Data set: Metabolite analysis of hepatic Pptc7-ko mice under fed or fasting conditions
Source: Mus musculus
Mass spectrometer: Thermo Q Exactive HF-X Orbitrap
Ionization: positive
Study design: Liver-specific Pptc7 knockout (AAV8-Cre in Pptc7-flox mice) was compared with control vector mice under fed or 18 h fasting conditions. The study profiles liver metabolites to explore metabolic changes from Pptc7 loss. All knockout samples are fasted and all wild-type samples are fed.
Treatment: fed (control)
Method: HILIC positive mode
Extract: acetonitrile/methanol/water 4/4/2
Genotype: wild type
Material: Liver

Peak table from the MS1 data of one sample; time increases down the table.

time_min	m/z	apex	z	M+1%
3.04	112.0873	6.6e5	-	-
3.04	166.0975	3.6e5	-	-
3.05	214.2530	2.7e5	-	-
3.06	112.0509	7.4e5	-	-
3.08	104.9927	2.7e6	-	-
3.08	123.9409	1.2e6	-	-
3.08	242.2843	3.3e5	-	-
3.08	502.4370	3.0e5	1	37
3.09	173.0670	1.1e6	-	-
3.09	874.5643	3.2e5	1	82
3.10	258.1087	3.5e5	-	-
3.11	128.1071	8.1e5	-	-
3.11	139.0614	2.3e5	-	-
3.12	138.1277	1.2e6	-	-
3.12	160.0311	5.7e5	-	-
3.13	130.0613	2.5e5	-	-
3.14	123.0555	1.8e6	-	-
3.14	346.3315	1.2e6	1	24
3.14	178.0723	1.2e6	-	-
3.14	272.2583	9.2e5	-	-
3.14	799.4903	7.8e5	-	-
3.15	175.0017	1.9e6	1	9
3.15	138.0429	1.1e6	-	-
3.15	936.7204	7.1e5	-	-
3.15	821.4747	5.6e5	1	51
3.15	273.0838	3.3e5	-	-
3.15	214.2166	3.0e5	-	-
3.16	154.0532	4.7e5	-	-
3.18	176.0352	2.3e5	-	-
3.19	192.1595	1.3e6	-	-
3.19	71.0611	5.9e5	-	-
3.19	273.1651	2.4e5	-	-
3.19	446.3993	2.3e5	-	-
3.20	200.0543	1.3e6	1	8
3.20	114.0916	6.3e5	-	-
3.20	113.0712	3.5e5	-	-
3.21	139.0501	2.3e5	-	-
3.22	250.1045	5.8e5	-	-
3.22	273.9763	5.4e5	-	-
3.22	274.5683	5.3e5	-	-
